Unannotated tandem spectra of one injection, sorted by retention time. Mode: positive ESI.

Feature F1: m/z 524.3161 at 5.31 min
strong (>30%): 211.1282 357.1899 381.2621
medium (5-30%): 83.0478 112.9973 128.9806 153.1290 169.0434 170.9910 171.1360 177.0109 201.0098 203.0242 212.1348 218.0290 221.0322 221.1046 245.1044 263.0614 270.1050 281.1361 287.1214 305.1265 317.1185 331.1377 373.2321 409.1643 415.2316
weak (<5%): 98.9757 111.1149 135.1181 191.0334 233.1047 294.1242 346.1442 358.1956

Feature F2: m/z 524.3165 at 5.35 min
strong (>30%): 211.1267 357.1847 381.2571
medium (5-30%): 85.0284 87.0443 127.0118 129.0529 135.1141 153.1296 162.0751 165.0914 169.0460 171.1409 187.0631 191.0217 203.0208 221.0320 229.1314 249.0561 251.0922 263.1202 271.1112 281.1414 288.1530 305.1334 317.1131 331.1459 339.1822 358.1835 363.2407 392.1573 409.1699 415.2300 433.2450 489.1518 521.3911

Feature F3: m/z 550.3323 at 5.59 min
strong (>30%): 211.1300 357.1894 407.2765
medium (5-30%): 85.0284 86.0364 111.1215 116.9819 129.0563 135.1181 153.1250 158.9902 161.1353 171.1410 179.1458 182.9969 201.0097 203.0166 203.0936 204.0303 207.0276 207.1560 209.0871 219.0182 245.0431 263.0489 271.1115 276.1726 281.1227 286.1981 359.2636 383.2011 391.1857 409.1697 435.1979 459.2574 525.3377

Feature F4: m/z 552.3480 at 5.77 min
strong (>30%): 211.1272 357.1871 385.2177 409.2920
medium (5-30%): 135.1105 143.0019 153.1298 166.9969 171.0158 171.1392 179.0262 181.1647 187.0585 198.0832 199.1742 221.0319 221.1172 239.1590 244.1315 263.0544 270.1884 271.1217 305.1237 313.2042 314.2615 320.1803 329.1207 331.1460 346.1555 349.1624 360.1821 407.2915 409.1758 410.3121 446.1292 535.3336

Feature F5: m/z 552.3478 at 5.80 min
strong (>30%): 85.0287 181.1544 211.1307 357.1857 409.2935
medium (5-30%): 144.1093 153.1309 158.9902 163.1481 169.0420 171.1348 185.0142 199.1767 203.0284 211.0377 221.0321 221.1079 222.1042 225.1066 229.1511 239.1560 263.1191 273.1329 274.1530 279.1571 281.0346 305.1238 329.1271 333.1580 358.1890 385.2275 389.3225 407.2798 409.1859 425.2424 443.2661

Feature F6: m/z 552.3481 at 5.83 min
strong (>30%): 357.1900 385.2179 409.2889
medium (5-30%): 85.0342 98.9755 123.1199 153.0035 153.1770 158.9980 166.1577 169.0487 173.0136 181.1601 200.1788 203.0290 211.1347 217.1728 221.0981 228.0999 229.1408 239.1595 253.1364 270.1881 276.1509 283.2681 287.1148 288.1959 317.1306 320.1800 331.1454 350.0321 383.1960 392.1637 401.2468 450.0282 457.3597

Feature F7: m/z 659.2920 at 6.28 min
strong (>30%): 659.2869
medium (5-30%): 149.0557 267.1375 333.9898 335.0041 342.0288 397.1969 405.0737 408.2100 635.7920 656.5146
weak (<5%): 391.1627

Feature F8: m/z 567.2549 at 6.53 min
strong (>30%): 265.2508 294.0612
medium (5-30%): 94.0666 95.0893 97.0572 107.0870 147.1243 163.0746 165.1650 183.0570 183.1432 185.0112 191.1740 192.1977 217.1917 241.2121 247.2452 266.0534 269.2147 279.0290 279.1994 284.3069 288.1852 295.0665 347.2710 360.3996 399.0665 418.3040 431.4025 508.2390 530.4921 567.2500

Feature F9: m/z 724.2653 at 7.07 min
strong (>30%): 683.2319 684.2386 685.2319
medium (5-30%): 333.0311 349.0552 359.0493 399.0877 401.0712 415.1112 667.2010 668.2071 669.2073 686.2337 701.2458
weak (<5%): 223.0521 281.0879 377.0571 400.0643 417.1107

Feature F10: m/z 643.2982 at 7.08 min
strong (>30%): 643.2903
medium (5-30%): 184.1107 205.0603 232.1516 253.0656 260.1517 267.0959 276.1617 283.2722 286.1787 291.1796 301.2059 352.3019 476.2123 497.2772

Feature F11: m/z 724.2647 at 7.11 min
strong (>30%): 683.2288 685.2276
medium (5-30%): 359.0459 399.0717 415.1073 433.1216 667.1983 684.2318 686.2372
weak (<5%): 417.1027 668.2033

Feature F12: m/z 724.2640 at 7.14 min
strong (>30%): 683.2280 685.2313
medium (5-30%): 333.0269 359.0426 667.1992 669.1946 684.2354 686.2272
weak (<5%): 263.0791 349.0628 399.0746 627.1756

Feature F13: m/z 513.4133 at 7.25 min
strong (>30%): 513.4148
medium (5-30%): 125.0587 141.1107 178.0558 189.1617 260.1627 294.0153 302.1811 367.2458 383.3222 446.9791 498.5161 510.8450
weak (<5%): 413.2624 510.3375 511.3133

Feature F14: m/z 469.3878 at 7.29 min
strong (>30%): 469.3826
medium (5-30%): 116.0534 172.1156
weak (<5%): 106.0872 121.0990 173.1235 208.0751 214.0572 268.0981 286.0416 330.0888 350.3560 371.1901 449.3546 467.3605

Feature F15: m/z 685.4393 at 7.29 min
strong (>30%): 685.4451
medium (5-30%): 164.1189 242.1546 257.1389 260.1642 288.1974 326.3127 329.1630 469.3124 495.2629 537.4172 683.4363

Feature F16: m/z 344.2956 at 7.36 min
strong (>30%): 186.0519 328.2582
medium (5-30%): 202.1055 231.1606 327.2772 329.2770 342.2335

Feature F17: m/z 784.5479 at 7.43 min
strong (>30%): 122.0970
medium (5-30%): 123.0971 124.0895 452.2910 495.2756
weak (<5%): 439.2143 551.3229 552.3396 664.4501

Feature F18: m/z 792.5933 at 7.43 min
strong (>30%): 129.1028 130.1596
medium (5-30%): 124.0912 130.1078 131.1617 286.1555 405.2419 495.2908 537.4610 589.3576 685.4387 686.4327

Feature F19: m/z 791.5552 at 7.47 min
strong (>30%): 129.1041 130.1608
medium (5-30%): 122.0971 124.0917 130.1054 131.1621 133.0739 439.1922 608.4508 634.3330 685.4238 686.4281

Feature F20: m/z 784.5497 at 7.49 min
strong (>30%): 122.0977
medium (5-30%): 123.0959 124.0879 495.2513 607.3958
weak (<5%): 496.2648

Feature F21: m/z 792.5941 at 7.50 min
strong (>30%): 129.1025 130.1587
medium (5-30%): 131.1655 211.9262 690.5068
weak (<5%): 311.3122 433.4311

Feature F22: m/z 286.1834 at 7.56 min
strong (>30%): 146.0599 175.0657 186.0610 188.0740 286.1839
medium (5-30%): 147.0631 156.0866 171.0665 174.0557 184.0769 187.0589 198.0840 200.0759 212.1032 284.3362

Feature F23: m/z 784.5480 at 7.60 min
strong (>30%): 122.0983
medium (5-30%): 118.1293 123.0978 124.0770 125.1300 241.0744 258.2848 350.3398 454.2861 495.2693 496.2845 607.3964 608.3925 663.4539 664.4590
weak (<5%): 383.1727 551.3201 647.5977 686.4214

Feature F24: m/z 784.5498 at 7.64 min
strong (>30%): 122.0965
medium (5-30%): 123.0992 124.0934 125.9861 226.9454 439.2033 607.3886 686.4227
weak (<5%): 663.4421

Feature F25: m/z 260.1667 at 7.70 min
strong (>30%): 147.0634 175.0607 176.0658 186.0528
medium (5-30%): 144.0402 146.0634 174.0547 187.0802 188.0762 243.1759 258.1460

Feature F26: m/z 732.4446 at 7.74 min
strong (>30%): 526.2803 527.2778 732.4434
medium (5-30%): 69.0452 159.0708 173.0896 175.0491 184.0766 191.1433 199.0987 212.1087 223.0556 226.9565 230.2525 290.1479 328.1917 338.1093 347.1533 371.1526 403.2168 427.2039 452.1958 470.2153 472.2436 508.2635 510.2614 574.2747 602.5056 620.3469 621.3316 676.3726 677.3828 687.4407 688.4448 717.4307 730.4648

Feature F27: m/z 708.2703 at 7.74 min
strong (>30%): 667.2446 668.2413 669.2353
medium (5-30%): 299.0277 315.0487 317.0342 319.0334 333.0600 335.0610 383.0806 385.0824 421.0997 433.1289 435.1171 465.0269 651.2084 653.1974 663.4539 670.2457 671.2133 685.2499 687.2556
weak (<5%): 260.1729 294.9887 399.0804 418.1096 434.1147 479.0833 595.1522 611.1753

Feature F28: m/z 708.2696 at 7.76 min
strong (>30%): 667.2393
medium (5-30%): 159.0783 299.0267 316.0190 317.0262 333.0547 383.0864 384.1072 415.1139 433.1158 435.1168 461.0675 495.2520 651.2072 668.2399 669.2324 670.2329 671.2200 685.2284
weak (<5%): 279.0869 301.0211 319.0311 335.0678 636.1772 652.2180 668.7350

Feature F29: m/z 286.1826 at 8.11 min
strong (>30%): 175.0620 186.0544 188.0684 286.1786
medium (5-30%): 104.0473 129.0949 142.0644 146.0597 147.0723 158.0574 159.0607 162.0571 174.0491 176.0546 184.0741 187.0610 190.0895 198.0901 200.0724 202.0765 216.0978 228.1266 241.1799 244.1587 259.3065
weak (<5%): 212.1001

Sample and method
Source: Pseudomonas aeruginosa
Acquired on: microTOF LC
Extract: ethyl acetate/methanol
Genotype: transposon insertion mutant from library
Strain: PA14
Study: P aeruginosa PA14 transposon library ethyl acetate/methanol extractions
